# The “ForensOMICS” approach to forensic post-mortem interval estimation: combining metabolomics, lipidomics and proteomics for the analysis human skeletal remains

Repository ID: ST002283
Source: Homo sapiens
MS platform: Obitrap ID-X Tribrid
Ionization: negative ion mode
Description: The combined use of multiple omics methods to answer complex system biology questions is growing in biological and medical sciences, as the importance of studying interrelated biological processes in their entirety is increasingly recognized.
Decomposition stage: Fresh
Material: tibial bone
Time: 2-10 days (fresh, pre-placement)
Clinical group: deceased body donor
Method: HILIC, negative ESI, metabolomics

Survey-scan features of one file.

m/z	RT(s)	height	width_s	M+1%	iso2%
863.658	448	1.8e5	9	63	-
859.662	448	1.6e5	8	74	-
958.721	448	9.3e4	13	-	-
856.536	448	8.5e4	6	-	-
847.590	448	7.1e4	9	-	-
1008.534	448	6.9e4	6	70	-
1041.525	448	4.4e4	5	-	-
918.552	448	4.2e4	5	-	-
864.531	448	4.1e4	5	-	-
766.572	449	7.5e4	7	-	-
892.691	449	6.6e4	3	-	-
749.517	449	4.1e4	5	-	-
1018.761	449	3.9e4	8	-	-
559.345	450	1.4e5	30	-	-
862.530	450	7.0e4	6	56	-
1018.683	450	5.1e4	17	-	-
727.535	450	4.9e4	3	-	-
720.408	450	4.5e4	13	-	-
848.592	450	4.5e4	12	-	-
545.314	450	4.0e4	4	-	-
822.571	450	4.0e4	12	-	-
871.663	451	1.2e5	10	66	-
799.607	451	1.1e5	8	-	-
978.728	451	1.0e5	19	-	-
942.710	451	1.0e5	18	-	-
519.404	451	1.8e5	5	31	-
1003.741	451	1.5e5	13	62	-
1033.788	451	9.3e4	17	-	-
473.398	451	8.4e4	6	-	-
644.379	451	7.1e4	25	-	-
618.350	451	4.8e4	26	-	-
687.430	451	4.7e4	28	-	-
767.601	451	4.1e4	5	-	-
795.632	452	2.1e5	10	51	-
808.562	452	1.3e5	11	-	-
1012.768	452	1.1e5	19	-	-
1017.680	452	7.9e4	23	-	-
930.709	452	6.6e4	19	-	-
1155.915	452	6.5e4	5	-	-
852.662	452	6.5e4	16	-	-
1153.905	452	5.5e4	6	-	-
873.674	452	5.1e4	5	-	-
697.408	452	4.8e4	31	-	-
839.516	452	4.3e4	3	-	-
477.342	452	3.9e4	21	-	-
845.533	452	3.9e4	4	-	-
777.546	452	1.7e5	5	-	-
1024.731	452	8.1e4	8	-	-
810.611	452	8.0e4	11	-	-
800.610	452	6.4e4	8	-	-
870.600	452	5.7e4	5	-	-
895.611	452	5.2e4	5	-	-
911.507	452	4.6e4	4	-	-
690.390	452	4.1e4	16	-	-
843.518	453	7.2e4	4	69	-
743.521	453	7.2e4	5	-	-
837.501	453	5.0e4	5	-	-
1039.818	453	4.6e4	4	-	-
995.767	454	1.9e5	15	53	-
869.596	455	1.1e5	6	-	-
573.483	455	1.1e5	5	-	-
1035.720	455	5.5e4	9	-	-
932.647	455	4.4e4	14	-	-
970.747	455	4.4e4	10	-	-
881.669	455	3.8e4	5	-	-
915.652	455	2.3e5	9	-	-
871.549	455	2.0e5	5	-	-
771.551	455	1.7e5	6	37	44
975.707	455	1.6e5	8	-	-
865.532	455	1.5e5	5	51	-
1067.849	455	1.3e5	5	64	-
1181.933	455	1.2e5	6	-	-
889.675	455	1.2e5	8	-	-
793.540	455	1.0e5	5	-	-
929.705	455	8.2e4	16	-	-
939.536	455	7.7e4	5	-	-
933.520	455	7.2e4	6	-	-
1034.792	455	7.1e4	14	-	-
1091.238	455	6.9e4	5	-	-
570.508	455	6.1e4	5	-	-
600.502	455	6.1e4	5	-	-
1001.684	455	5.6e4	8	-	-
1090.240	455	5.6e4	4	-	-
1117.259	455	4.9e4	3	106	-
822.611	455	4.6e4	9	-	-
891.691	455	4.3e4	14	-	-
820.598	456	5.6e4	8	-	-
741.248	456	5.2e4	3	-	-
839.658	456	4.0e4	4	-	-
822.651	456	2.3e5	12	-	-
977.763	456	7.8e4	8	-	-
863.517	456	7.7e4	5	-	-
841.576	456	7.0e4	6	57	-
899.624	456	7.0e4	16	-	-
769.537	456	6.6e4	8	68	-
606.322	456	5.3e4	13	-	-
849.563	456	4.3e4	3	-	-
809.572	457	1.9e5	6	51	-
916.656	457	1.8e5	9	-	-
927.669	457	1.5e5	22	-	-
798.571	457	1.3e5	8	-	-
873.607	457	1.2e5	12	-	-
1182.937	457	1.2e5	5	39	-
1179.920	457	7.9e4	3	90	-
695.544	457	6.8e4	5	-	-
921.627	457	6.7e4	7	-	-
1034.712	457	6.6e4	12	-	-
1165.905	457	6.4e4	7	-	-
1031.743	457	5.8e4	3	-	-
1139.889	457	5.4e4	5	-	-
862.608	457	5.4e4	5	-	-
876.622	457	5.1e4	4	-	-
772.375	457	5.0e4	10	-	-
482.331	457	4.9e4	13	-	-
1116.257	457	4.8e4	4	-	-
952.672	457	4.8e4	5	-	-
931.644	457	4.3e4	18	-	-
796.557	457	4.0e4	6	-	-
720.408	457	3.9e4	5	-	-
367.242	457	2.2e5	13	-	-
869.534	457	8.6e4	4	-	-
716.522	457	7.1e4	4	-	-
908.691	457	4.3e4	20	-	-
531.371	457	3.8e4	7	-	-
820.557	458	9.2e4	8	-	-
959.535	458	8.5e4	7	-	-
897.565	459	2.0e5	7	-	-
891.548	459	1.6e5	7	47	-
865.673	459	1.4e5	6	50	-
1093.864	459	1.2e5	7	80	-
928.672	459	1.1e5	24	58	-
799.568	459	9.7e4	8	52	-
819.554	459	9.1e4	6	-	-
965.552	459	5.7e4	17	-	-
463.326	459	5.6e4	50	-	-
947.644	459	4.9e4	12	-	-
900.627	459	4.9e4	9	-	-
1051.720	459	4.8e4	36	-	-
922.627	459	4.8e4	6	-	-
946.644	459	4.7e4	6	-	-
875.575	459	4.7e4	5	-	-
812.595	459	4.5e4	6	-	-
1028.529	459	4.0e4	3	-	-
797.568	459	1.8e5	7	-	-
394.261	459	1.4e5	12	-	-
966.560	459	8.7e4	5	50	-
1166.907	459	3.9e4	7	-	-
792.572	460	1.2e5	5	-	-
757.563	460	8.9e4	11	47	-
960.541	460	7.2e4	6	-	-
865.580	460	5.1e4	5	-	-
590.489	460	4.3e4	4	-	-
1041.777	460	2.4e5	22	68	32
838.609	460	1.8e5	6	32	-
885.666	460	1.3e5	10	50	-
951.671	460	6.8e4	12	-	-
861.676	460	6.5e4	7	-	-
821.570	460	5.9e4	27	-	-
968.678	460	5.1e4	7	-	-
1060.729	460	4.4e4	7	-	-
580.493	461	1.7e5	5	35	-
566.513	461	1.7e5	5	49	-
901.637	461	9.3e4	10	-	-
838.647	461	7.0e4	3	-	-
891.691	461	3.9e4	4	-	-
779.602	462	3.9e4	4	-	-
813.621	462	1.4e5	17	-	-
1005.676	462	7.3e4	10	-	-
602.507	462	5.9e4	6	-	-
677.520	463	1.4e5	6	-	-
712.466	463	1.3e5	6	-	-
814.625	463	1.2e5	5	-	-
578.555	463	2.1e5	5	-	-
1067.793	463	1.9e5	26	69	42
869.668	463	1.9e5	8	65	-
586.501	463	1.7e5	5	-	-
941.667	463	1.6e5	8	70	-
690.532	463	9.7e4	7	-	-
579.548	463	8.4e4	6	-	-
587.515	463	8.0e4	4	-	-
847.591	463	6.8e4	9	-	-
914.637	463	4.3e4	6	-	-
634.471	464	1.5e5	4	32	-
626.534	464	1.4e5	6	46	-
1079.716	464	5.9e4	19	-	-
648.486	464	2.3e5	6	43	-
830.685	464	1.8e5	6	55	-
785.590	464	1.7e5	8	64	-
595.485	464	1.4e5	6	37	-
713.470	464	7.5e4	4	-	-
931.644	464	6.6e4	6	-	-
780.600	464	6.6e4	11	-	-
612.518	464	6.4e4	5	-	-
640.466	464	6.1e4	5	-	-
969.693	465	2.0e5	22	-	-
772.592	465	1.8e5	6	-	-
694.491	465	1.5e5	6	44	-
616.428	465	1.2e5	7	40	96
384.933	465	9.9e4	38	-	-
1043.700	465	9.2e4	41	-	-
